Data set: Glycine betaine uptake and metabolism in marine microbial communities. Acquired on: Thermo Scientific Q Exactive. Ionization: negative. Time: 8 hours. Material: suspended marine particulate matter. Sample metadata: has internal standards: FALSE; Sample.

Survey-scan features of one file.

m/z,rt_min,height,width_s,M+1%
107.0351,13.16,2.1e6,2,-
109.0395,13.16,1.5e6,2,-
91.0289,13.16,1.1e6,2,-
132.0556,13.16,1.1e6,2,-
60.9829,13.22,1.5e6,4,-
94.9793,13.23,1.6e6,33,-
83.0238,13.24,1.4e6,4,-
106.0398,13.26,4.4e6,3,-
107.0351,13.26,1.9e6,2,-
109.0395,13.26,1.1e6,4,-
60.9949,13.27,3.0e6,3,-
60.9888,13.27,1.7e6,3,-
60.9958,13.28,4.9e6,2,-
60.9832,13.28,1.3e6,2,-
60.9879,13.29,6.0e6,3,-
60.9827,13.29,1.3e6,2,-
90.9701,13.30,1.3e6,32,-
60.0079,13.31,3.0e6,4,-
107.0351,13.36,3.7e6,2,-
132.0556,13.36,2.1e6,2,-
109.0395,13.36,2.0e6,2,-
145.0509,13.36,1.2e6,2,-
91.0289,13.36,1.1e6,2,-
118.0398,13.36,1.0e6,3,-
130.0399,13.36,1.0e6,4,-
60.9667,13.38,1.2e6,3,-
61.0007,13.38,1.1e6,2,-
60.9948,13.39,3.1e6,8,6
61.0004,13.39,1.4e6,5,-
60.0078,13.42,3.0e6,4,4
74.9925,13.42,1.4e6,20,-
60.9946,13.45,2.6e6,4,-
60.9829,13.45,1.4e6,2,-
60.9882,13.47,5.5e6,3,2
60.9948,13.47,3.2e6,7,3
61.0007,13.47,1.4e6,3,-
60.9836,13.47,1.1e6,3,-
83.0238,13.48,4.4e6,2,-
109.0395,13.48,3.9e6,2,-
107.0350,13.48,3.7e6,3,-
